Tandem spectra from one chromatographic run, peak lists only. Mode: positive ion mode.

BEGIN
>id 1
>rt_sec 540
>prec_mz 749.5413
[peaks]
mz 59.0637 i 3
mz 264.2648 i 1
mz 282.2779 i 1
mz 432.3445 i 5
mz 433.3479 i 7
mz 450.3517 i 1
mz 451.3661 i 4
mz 497.2906 i 3
mz 632.6326 i 15
mz 650.6415 i 7
mz 687.1683 i 2
mz 689.3638 i 1
mz 749.5449 i 100
END

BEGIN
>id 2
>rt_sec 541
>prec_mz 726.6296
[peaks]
mz 59.0629 i 5
mz 121.1005 i 16
mz 123.1186 i 4
mz 293.2340 i 7
mz 311.2386 i 25
mz 369.3410 i 29
mz 385.2717 i 12
mz 453.3428 i 13
mz 532.2897 i 9
mz 644.6149 i 35
mz 685.4342 i 100
mz 691.6354 i 42
mz 691.6855 i 10
mz 694.6320 i 10
mz 708.6544 i 21
mz 709.6218 i 32
END

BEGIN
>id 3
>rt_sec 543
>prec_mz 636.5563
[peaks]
mz 59.0626 i 6
mz 161.0960 i 23
mz 203.1074 i 30
mz 217.1562 i 7
mz 219.1010 i 8
mz 259.1730 i 5
mz 261.1455 i 4
mz 275.1643 i 15
mz 276.1708 i 11
mz 473.3969 i 36
mz 517.4576 i 18
mz 529.4614 i 100
mz 545.4550 i 35
mz 546.4590 i 18
mz 618.6325 i 5
mz 619.6382 i 9
mz 636.5635 i 19
END

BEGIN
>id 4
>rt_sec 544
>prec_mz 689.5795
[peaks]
mz 59.0632 i 19
mz 195.0333 i 2
mz 217.0189 i 1
mz 259.0658 i 3
mz 370.3647 i 3
mz 413.2680 i 2
mz 416.3637 i 2
mz 433.0275 i 2
mz 511.3724 i 13
mz 568.4506 i 4
mz 603.4984 i 6
mz 616.1879 i 4
mz 623.5712 i 3
mz 629.2980 i 3
mz 631.2822 i 3
mz 672.5327 i 8
mz 672.6077 i 4
mz 689.5795 i 100
END

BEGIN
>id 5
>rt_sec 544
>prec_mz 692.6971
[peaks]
mz 59.0638 i 8
mz 137.1353 i 2
mz 369.3506 i 2
mz 393.3303 i 3
mz 498.2910 i 2
mz 517.4517 i 2
mz 577.5119 i 3
mz 595.2429 i 2
mz 599.2484 i 2
mz 610.5640 i 2
mz 629.6479 i 3
mz 657.5863 i 4
mz 657.6481 i 9
mz 657.6918 i 2
mz 674.7155 i 2
mz 675.5770 i 4
mz 675.6829 i 39
mz 692.6967 i 100
END

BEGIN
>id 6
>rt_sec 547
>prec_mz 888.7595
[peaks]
mz 573.4859 i 11
mz 575.4986 i 16
mz 589.4755 i 5
mz 591.4938 i 4
mz 597.4810 i 13
mz 599.5002 i 5
mz 601.5158 i 6
mz 835.7118 i 5
mz 853.7232 i 100
mz 871.7244 i 5
mz 888.7560 i 60
END

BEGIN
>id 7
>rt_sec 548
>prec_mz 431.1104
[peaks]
mz 116.9687 i 18
mz 134.9765 i 4
mz 195.0349 i 65
mz 237.0830 i 100
mz 413.0999 i 5
mz 431.1151 i 12
END

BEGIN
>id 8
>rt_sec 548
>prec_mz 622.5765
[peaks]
mz 195.0344 i 8
mz 268.2908 i 10
mz 268.3061 i 4
mz 286.3158 i 9
mz 321.2812 i 33
mz 323.2944 i 90
mz 325.3102 i 32
mz 349.3100 i 5
mz 354.3670 i 12
mz 562.1793 i 5
mz 575.2733 i 6
mz 587.5820 i 12
mz 587.6042 i 5
mz 604.6359 i 22
mz 605.5424 i 9
mz 605.6084 i 17
mz 605.6393 i 9
mz 622.5687 i 100
END

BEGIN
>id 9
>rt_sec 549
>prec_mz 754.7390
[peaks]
mz 59.0619 i 7
mz 59.0665 i 2
mz 59.0718 i 1
mz 59.0829 i 1
mz 425.3348 i 1
mz 455.3508 i 3
mz 495.4396 i 5
mz 523.4675 i 7
mz 659.6769 i 4
mz 669.5200 i 9
mz 696.6820 i 11
mz 719.6071 i 20
mz 737.5460 i 8
mz 754.7300 i 100
END

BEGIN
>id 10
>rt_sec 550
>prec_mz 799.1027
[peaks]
mz 217.0177 i 64
mz 411.0456 i 100
mz 605.0718 i 37
mz 799.1039 i 21
END

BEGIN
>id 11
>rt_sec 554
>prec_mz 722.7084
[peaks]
mz 59.0623 i 10
mz 339.2877 i 3
mz 369.3478 i 10
mz 407.3628 i 2
mz 425.3675 i 4
mz 425.3881 i 4
mz 451.3887 i 5
mz 528.5413 i 3
mz 577.5239 i 4
mz 607.5676 i 8
mz 669.7331 i 3
mz 680.6171 i 3
mz 687.6234 i 3
mz 687.7072 i 10
mz 704.7070 i 7
mz 705.7336 i 11
mz 720.1575 i 2
mz 722.7027 i 100
END

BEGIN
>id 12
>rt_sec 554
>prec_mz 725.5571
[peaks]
mz 59.0626 i 28
mz 135.1172 i 2
mz 195.0347 i 4
mz 531.2742 i 8
mz 665.6268 i 8
mz 725.5524 i 100
END

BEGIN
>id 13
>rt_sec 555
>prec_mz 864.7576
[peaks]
mz 261.2213 i 3
mz 547.4733 i 12
mz 549.4838 i 17
mz 551.5015 i 11
mz 567.4766 i 4
mz 573.4875 i 42
mz 575.5021 i 40
mz 577.5165 i 15
mz 591.4847 i 3
mz 593.5036 i 3
mz 619.5211 i 3
mz 806.5735 i 11
mz 811.7227 i 3
mz 829.7238 i 54
mz 847.7008 i 3
mz 847.7382 i 7
mz 847.7731 i 3
mz 864.7584 i 100
END

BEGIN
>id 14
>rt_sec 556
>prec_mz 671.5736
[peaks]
mz 147.1153 i 4
mz 149.1281 i 3
mz 161.1283 i 4
mz 313.2717 i 11
mz 314.2809 i 6
mz 341.3054 i 3
mz 367.3367 i 5
mz 369.3514 i 76
mz 397.3680 i 7
mz 398.3597 i 3
mz 398.3765 i 8
mz 636.5979 i 32
mz 654.5367 i 4
mz 671.5783 i 100
END

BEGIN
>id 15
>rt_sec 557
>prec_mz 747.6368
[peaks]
mz 59.0637 i 13
mz 88.0775 i 1
mz 195.0363 i 3
mz 328.2917 i 1
mz 640.6363 i 1
mz 649.4921 i 1
mz 680.6330 i 1
mz 681.5909 i 1
mz 681.6243 i 16
mz 685.6119 i 1
mz 687.6120 i 2
mz 687.6375 i 6
mz 687.6718 i 1
mz 712.7199 i 1
mz 729.6956 i 1
mz 747.6384 i 100
END

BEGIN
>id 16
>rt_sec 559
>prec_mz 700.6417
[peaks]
mz 192.1857 i 19
mz 195.0351 i 38
mz 313.2787 i 24
mz 360.3577 i 13
mz 468.4142 i 59
mz 551.4967 i 16
mz 602.5032 i 83
mz 602.5364 i 100
mz 627.6152 i 68
mz 640.6099 i 17
mz 665.6208 i 26
mz 683.6398 i 89
END

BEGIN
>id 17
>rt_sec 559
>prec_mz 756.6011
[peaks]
mz 337.2392 i 17
mz 355.2487 i 6
mz 397.2914 i 3
mz 696.5814 i 34
mz 714.5992 i 2
mz 756.6027 i 100
END

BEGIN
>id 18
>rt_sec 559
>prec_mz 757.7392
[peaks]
mz 83.0880 i 4
mz 100.1114 i 28
mz 337.2401 i 19
mz 338.2406 i 21
mz 355.2493 i 12
mz 356.2608 i 5
mz 360.3483 i 4
mz 417.3119 i 5
mz 696.5667 i 5
mz 697.5859 i 79
mz 757.7407 i 100
END

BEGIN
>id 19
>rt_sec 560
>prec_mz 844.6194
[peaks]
mz 186.9974 i 9
mz 680.6150 i 100
mz 682.6313 i 6
mz 786.5803 i 5
mz 786.6077 i 6
mz 844.6176 i 47
END

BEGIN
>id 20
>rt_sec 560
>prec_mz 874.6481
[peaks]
mz 217.0172 i 46
mz 680.6171 i 100
mz 874.6454 i 91
END

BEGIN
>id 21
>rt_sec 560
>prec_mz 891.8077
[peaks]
mz 573.4863 i 10
mz 574.4913 i 15
mz 575.5000 i 8
mz 576.5086 i 12
mz 577.5175 i 10
mz 578.5185 i 17
mz 592.4877 i 5
mz 593.5112 i 4
mz 599.4973 i 7
mz 600.5049 i 15
mz 601.5170 i 5
mz 602.5219 i 9
mz 604.5369 i 4
mz 787.5876 i 4
mz 838.7372 i 7
mz 855.7461 i 6
mz 856.7423 i 100
mz 874.7576 i 8
END

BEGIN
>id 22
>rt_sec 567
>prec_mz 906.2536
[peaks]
mz 221.0837 i 3
mz 281.0508 i 3
mz 295.1022 i 1
mz 341.0171 i 5
mz 355.0689 i 14
mz 359.0268 i 1
mz 415.0362 i 1
mz 429.0876 i 20
mz 503.1060 i 2
mz 889.2268 i 1
mz 906.2569 i 100
END

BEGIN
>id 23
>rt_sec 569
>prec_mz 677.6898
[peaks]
mz 59.0624 i 18
mz 361.3513 i 3
mz 397.3489 i 1
mz 429.3708 i 3
mz 430.3730 i 2
mz 579.5291 i 7
mz 616.1599 i 3
mz 617.1721 i 8
mz 641.6249 i 3
mz 642.6296 i 21
mz 659.6635 i 2
mz 659.7130 i 2
mz 660.6050 i 2
mz 660.6628 i 9
mz 675.5298 i 1
mz 677.6876 i 100
END

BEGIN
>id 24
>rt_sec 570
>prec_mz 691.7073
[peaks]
mz 59.0623 i 13
mz 195.0302 i 3
mz 204.1081 i 1
mz 217.0157 i 2
mz 369.3535 i 8
mz 370.3653 i 3
mz 430.3569 i 2
mz 431.3770 i 8
mz 474.4066 i 1
mz 497.2912 i 3
mz 543.5007 i 4
mz 546.4609 i 3
mz 656.6486 i 20
mz 656.6806 i 1
mz 673.6531 i 3
mz 674.5893 i 2
mz 674.6870 i 5
mz 691.7031 i 100
END

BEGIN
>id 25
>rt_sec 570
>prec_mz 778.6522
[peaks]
mz 221.0492 i 12
mz 237.0411 i 13
mz 239.0619 i 4
mz 253.0338 i 5
mz 461.2895 i 4
mz 473.3269 i 20
mz 489.3271 i 4
mz 491.3381 i 21
mz 725.6075 i 9
mz 731.5728 i 7
mz 743.6155 i 94
mz 743.6904 i 5
mz 743.7715 i 6
mz 760.6486 i 8
mz 761.6417 i 33
mz 778.6577 i 100
END

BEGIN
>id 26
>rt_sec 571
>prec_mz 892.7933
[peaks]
mz 323.1004 i 4
mz 573.4879 i 6
mz 575.4999 i 66
mz 577.5189 i 70
mz 579.5255 i 5
mz 593.5098 i 8
mz 597.4705 i 4
mz 601.5156 i 70
mz 603.5322 i 21
mz 619.5181 i 10
mz 827.6555 i 5
mz 839.7387 i 7
mz 845.6749 i 7
mz 857.7507 i 86
mz 874.7936 i 5
mz 875.7065 i 8
mz 875.7647 i 17
mz 892.7854 i 100
END

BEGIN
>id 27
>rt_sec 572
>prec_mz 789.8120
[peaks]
mz 59.0630 i 10
mz 184.0722 i 8
mz 195.0374 i 10
mz 428.3622 i 14
mz 468.4162 i 10
mz 489.3958 i 10
mz 490.3938 i 17
mz 492.4074 i 25
mz 495.4448 i 11
mz 515.4047 i 12
mz 516.4173 i 14
mz 518.4244 i 13
mz 572.4704 i 8
mz 600.4918 i 9
mz 602.5264 i 23
mz 771.7337 i 12
mz 772.6620 i 19
mz 789.8099 i 100
END

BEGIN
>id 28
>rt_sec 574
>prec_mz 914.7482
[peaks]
mz 277.2155 i 5
mz 285.2191 i 5
mz 311.2567 i 15
mz 569.4545 i 33
mz 577.5145 i 5
mz 595.4685 i 100
mz 597.4825 i 12
mz 599.5019 i 19
mz 601.5131 i 63
mz 603.5313 i 20
mz 613.4808 i 9
mz 615.4946 i 91
mz 617.5090 i 60
mz 621.4855 i 10
mz 643.4668 i 13
mz 647.5016 i 7
mz 879.7410 i 32
mz 897.7516 i 93
END

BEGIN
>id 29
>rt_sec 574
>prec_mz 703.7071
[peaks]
mz 59.0620 i 62
mz 59.0708 i 11
mz 69.0470 i 5
mz 184.0715 i 50
mz 195.0345 i 37
mz 429.3676 i 100
mz 662.5528 i 30
mz 668.6351 i 23
mz 685.6912 i 12
mz 685.7086 i 23
END

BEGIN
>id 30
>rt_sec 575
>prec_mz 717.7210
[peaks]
mz 59.0625 i 18
mz 109.0983 i 2
mz 137.1324 i 1
mz 184.0702 i 2
mz 429.3797 i 13
mz 430.3717 i 12
mz 439.3771 i 3
mz 445.3495 i 2
mz 445.3699 i 21
mz 445.3947 i 1
mz 503.4065 i 6
mz 628.2507 i 5
mz 671.7278 i 3
mz 699.6987 i 16
mz 700.6027 i 6
mz 717.7170 i 100
END

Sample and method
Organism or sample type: Mus musculus
Health: diabetic
Genotype: db/db diabetic
Material: Plasma
Method: positive ion mode
Title: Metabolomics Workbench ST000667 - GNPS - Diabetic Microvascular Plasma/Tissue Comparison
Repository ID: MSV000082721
